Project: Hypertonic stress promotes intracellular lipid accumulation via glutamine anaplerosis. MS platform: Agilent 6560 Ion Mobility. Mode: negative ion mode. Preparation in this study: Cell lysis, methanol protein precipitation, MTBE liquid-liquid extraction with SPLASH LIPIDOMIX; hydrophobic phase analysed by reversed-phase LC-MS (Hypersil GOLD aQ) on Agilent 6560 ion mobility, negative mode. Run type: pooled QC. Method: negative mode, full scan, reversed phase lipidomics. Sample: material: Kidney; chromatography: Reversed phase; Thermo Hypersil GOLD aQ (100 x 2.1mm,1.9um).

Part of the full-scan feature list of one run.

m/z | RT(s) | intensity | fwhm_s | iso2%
337.0274 | 1317 | 1.2e4 | 8 | -
305.0065 | 1319 | 1.4e4 | 17 | -
941.0599 | 1320 | 1.1e4 | 118 | -
234.9997 | 1321 | 1.1e4 | 123 | -
170.9878 | 1321 | 8.7e3 | 58 | -
311.0049 | 1322 | 1.1e4 | 62 | -
325.1853 | 1324 | 1.7e4 | 399 | -
254.9940 | 1324 | 1.5e4 | 22 | -
207.0049 | 1324 | 9.4e3 | 110 | -
1161.0770 | 1325 | 8.5e3 | 123 | -
116.9961 | 1325 | 7.7e3 | 12 | -
441.0119 | 1326 | 1.6e4 | 447 | -
233.0037 | 1326 | 1.1e4 | 103 | -
337.0071 | 1328 | 1.4e4 | 13 | -
232.9852 | 1328 | 9.5e3 | 96 | -
241.0063 | 1330 | 1.5e4 | 56 | -
283.0022 | 1330 | 1.3e4 | 13 | -
297.0012 | 1330 | 1.3e4 | 26 | -
323.0101 | 1331 | 2.4e4 | 451 | -
336.9995 | 1331 | 1.4e4 | 8 | -
337.0272 | 1331 | 1.1e4 | 8 | -
581.0262 | 1332 | 1.4e4 | 110 | -
238.9950 | 1332 | 9.0e3 | 78 | -
173.0452 | 1334 | 8.2e3 | 12 | -
873.0536 | 1335 | 1.2e4 | 399 | -
154.9930 | 1336 | 7.8e3 | 27 | -
413.0123 | 1337 | 1.9e4 | 292 | -
230.9877 | 1337 | 1.2e4 | 27 | -
321.0076 | 1338 | 1.6e4 | 216 | -
337.0072 | 1338 | 1.3e4 | 7 | -
266.9998 | 1338 | 1.2e4 | 35 | -
267.0058 | 1339 | 1.2e4 | 15 | -
266.9879 | 1339 | 1.2e4 | 15 | -
212.9978 | 1339 | 1.2e4 | 95 | -
613.0299 | 1340 | 1.6e4 | 448 | -
273.0091 | 1340 | 1.4e4 | 31 | -
409.0070 | 1340 | 1.2e4 | 10 | -
250.9943 | 1340 | 1.2e4 | 8 | -
431.2283 | 1340 | 8.3e3 | 225 | -
305.0067 | 1341 | 1.4e4 | 33 | -
251.0093 | 1341 | 1.0e4 | 8 | -
433.0142 | 1342 | 2.0e4 | 397 | -
336.9987 | 1342 | 1.7e4 | 15 | -
337.0273 | 1342 | 1.2e4 | 15 | -
240.9905 | 1342 | 9.7e3 | 9 | -
261.0015 | 1343 | 1.0e4 | 9 | -
357.1902 | 1343 | 8.0e3 | 83 | -
347.0060 | 1344 | 1.3e4 | 35 | -
231.0041 | 1344 | 1.2e4 | 21 | -
1035.0670 | 1344 | 1.0e4 | 397 | -
1194.9241 | 1344 | 8.8e3 | 88 | -
405.0150 | 1346 | 2.1e4 | 440 | -
525.0248 | 1346 | 1.4e4 | 131 | -
264.9912 | 1346 | 1.3e4 | 26 | -
243.1233 | 1346 | 9.3e3 | 122 | -
265.0092 | 1346 | 8.9e3 | 20 | -
415.2331 | 1346 | 8.3e3 | 35 | -
271.0179 | 1346 | 8.1e3 | 16 | -
369.0041 | 1347 | 1.7e4 | 69 | -
230.9983 | 1347 | 1.3e4 | 8 | -
369.0340 | 1347 | 1.2e4 | 46 | -
317.0024 | 1348 | 1.6e4 | 36 | -
315.0066 | 1348 | 1.4e4 | 367 | -
260.9973 | 1348 | 9.9e3 | 24 | -
309.0003 | 1349 | 2.4e4 | 447 | -
264.9958 | 1349 | 1.4e4 | 14 | -
251.0016 | 1349 | 1.2e4 | 22 | -
387.2018 | 1349 | 8.8e3 | 96 | -
333.0100 | 1350 | 1.4e4 | 34 | -
271.0053 | 1352 | 1.1e4 | 12 | -
337.0078 | 1353 | 1.4e4 | 13 | -
283.0046 | 1354 | 1.3e4 | 37 | -
279.0025 | 1354 | 1.1e4 | 26 | -
127.0400 | 1355 | 8.7e3 | 55 | -
403.1971 | 1356 | 8.7e3 | 29 | -
297.0023 | 1357 | 1.1e4 | 18 | -
292.9959 | 1358 | 1.1e4 | 8 | -
219.0045 | 1359 | 8.6e3 | 24 | -
267.0016 | 1363 | 9.0e3 | 11 | -
299.1856 | 1363 | 8.0e3 | 53 | -
393.0129 | 1364 | 8.0e3 | 17 | -
483.0161 | 1365 | 9.1e3 | 16 | -
871.6257 | 1365 | 8.6e3 | 14 | -
257.1389 | 1366 | 9.1e3 | 195 | -
345.1553 | 1367 | 9.1e3 | 36 | -
870.6221 | 1368 | 1.5e4 | 18 | -
878.5140 | 1368 | 8.0e3 | 9 | -
838.5592 | 1368 | 7.8e3 | 12 | -
257.1029 | 1368 | 7.7e3 | 21 | -
842.5909 | 1369 | 2.4e4 | 16 | -
814.5598 | 1369 | 1.7e4 | 18 | -
229.1442 | 1369 | 1.2e4 | 398 | -
289.0091 | 1369 | 9.4e3 | 12 | -
245.1026 | 1369 | 9.3e3 | 24 | -
303.0016 | 1369 | 8.0e3 | 6 | -
317.1602 | 1370 | 1.1e4 | 284 | -
774.5499 | 1370 | 1.0e4 | 21 | -
840.5748 | 1370 | 8.7e3 | 16 | -
802.5605 | 1371 | 2.0e4 | 20 | -
259.1185 | 1371 | 1.6e4 | 53 | -
295.0045 | 1371 | 8.8e3 | 18 | -
315.1445 | 1371 | 8.5e3 | 31 | -
337.0124 | 1371 | 7.7e3 | 14 | -
187.0973 | 1371 | 7.7e3 | 49 | -
100.9334 | 1372 | 1.1e4 | 29 | -
786.5289 | 1373 | 2.4e4 | 19 | -
215.0923 | 1373 | 1.4e4 | 71 | -
273.0980 | 1373 | 8.6e3 | 25 | -
349.0124 | 1373 | 7.8e3 | 12 | -
667.5129 | 1375 | 1.1e4 | 26 | -
231.0873 | 1376 | 2.3e4 | 22 | -
145.0506 | 1376 | 1.5e4 | 26 | -
596.5258 | 1380 | 1.8e4 | 14 | -
146.9651 | 1388 | 1.1e4 | 29 | -
304.9135 | 1403 | 8.9e3 | 20 | -
184.9500 | 1409 | 1.1e4 | 17 | -
136.9835 | 1410 | 1.6e4 | 25 | -
210.9493 | 1415 | 8.5e3 | 26 | -
206.9725 | 1417 | 1.6e4 | 92 | -
187.0971 | 1637 | 7.8e3 | 11 | -
180.9884 | 1638 | 1.5e4 | 25 | -
276.9942 | 1662 | 1.1e4 | 44 | -
421.1870 | 1672 | 2.3e4 | 8 | 7
224.9972 | 1672 | 9.7e3 | 102 | -
201.1129 | 1673 | 1.2e4 | 13 | -
244.9988 | 1674 | 9.0e3 | 47 | -
230.9875 | 1680 | 1.3e4 | 41 | -
242.9893 | 1688 | 1.3e4 | 112 | -
262.9970 | 1695 | 1.2e4 | 30 | -
294.9938 | 1696 | 8.2e3 | 12 | -
355.0134 | 1697 | 1.2e4 | 139 | -
254.9874 | 1697 | 9.2e3 | 31 | -
257.0024 | 1700 | 8.0e3 | 97 | -
276.9962 | 1702 | 8.6e3 | 39 | -
387.0201 | 1705 | 1.1e4 | 52 | -
401.0067 | 1706 | 9.3e3 | 7 | -
215.1286 | 1707 | 1.4e4 | 8 | -
326.9981 | 1708 | 8.9e3 | 37 | -
326.9964 | 1710 | 1.1e4 | 38 | -
423.0120 | 1711 | 8.2e3 | 24 | -
317.0042 | 1714 | 1.0e4 | 68 | -
262.9973 | 1717 | 9.4e3 | 13 | -
280.9989 | 1718 | 1.0e4 | 38 | -
269.0008 | 1719 | 1.0e4 | 125 | -
264.9915 | 1719 | 9.2e3 | 23 | -
381.0102 | 1719 | 8.3e3 | 52 | -
331.0012 | 1724 | 8.7e3 | 21 | -
321.0077 | 1726 | 9.7e3 | 98 | -
447.0215 | 1726 | 9.4e3 | 58 | -
387.0125 | 1727 | 9.2e3 | 24 | -
274.9959 | 1729 | 9.8e3 | 86 | -
365.0122 | 1730 | 9.4e3 | 76 | -
298.9996 | 1730 | 8.9e3 | 53 | -
345.0045 | 1731 | 9.9e3 | 76 | -
335.0018 | 1731 | 9.4e3 | 20 | -
262.9994 | 1733 | 9.3e3 | 44 | -
286.9978 | 1734 | 1.1e4 | 85 | -
280.9956 | 1735 | 1.1e4 | 69 | -
331.0014 | 1736 | 1.0e4 | 51 | -
294.9999 | 1736 | 9.2e3 | 46 | -
229.1444 | 1742 | 1.5e4 | 10 | -
513.0224 | 1748 | 8.7e3 | 41 | -
298.9971 | 1749 | 9.3e3 | 31 | -
327.0000 | 1749 | 8.0e3 | 51 | -
302.9996 | 1750 | 9.7e3 | 25 | -
379.0074 | 1751 | 8.8e3 | 33 | -
315.0035 | 1751 | 7.9e3 | 32 | -
337.0026 | 1752 | 1.1e4 | 35 | -
407.0067 | 1752 | 1.0e4 | 39 | -
333.0078 | 1752 | 9.4e3 | 128 | -
343.0030 | 1752 | 8.1e3 | 58 | -
283.0003 | 1753 | 7.8e3 | 36 | -
361.0092 | 1754 | 8.2e3 | 7 | -
252.9911 | 1756 | 7.9e3 | 84 | -
387.0104 | 1758 | 9.1e3 | 41 | -
292.9926 | 1758 | 8.5e3 | 66 | -
425.0116 | 1759 | 8.0e3 | 51 | -
451.0060 | 1767 | 1.0e4 | 7 | -
385.0106 | 1768 | 9.3e3 | 94 | -
469.0210 | 1770 | 1.2e4 | 72 | -
473.0109 | 1771 | 1.3e4 | 68 | -
431.0131 | 1771 | 1.1e4 | 66 | -
451.0131 | 1771 | 1.1e4 | 40 | -
244.9848 | 1773 | 8.3e3 | 26 | -
243.1601 | 1774 | 2.1e4 | 9 | -
507.0227 | 1775 | 8.0e3 | 60 | -
443.0165 | 1775 | 7.9e3 | 73 | -
451.0065 | 1780 | 1.1e4 | 10 | -
495.0184 | 1780 | 9.9e3 | 73 | -
262.9939 | 1780 | 7.9e3 | 11 | -
207.1387 | 1782 | 8.3e3 | 9 | -
269.0026 | 1782 | 7.8e3 | 12 | -
451.0130 | 1784 | 1.1e4 | 6 | -
393.0095 | 1785 | 8.9e3 | 11 | -
324.9955 | 1787 | 1.0e4 | 9 | -
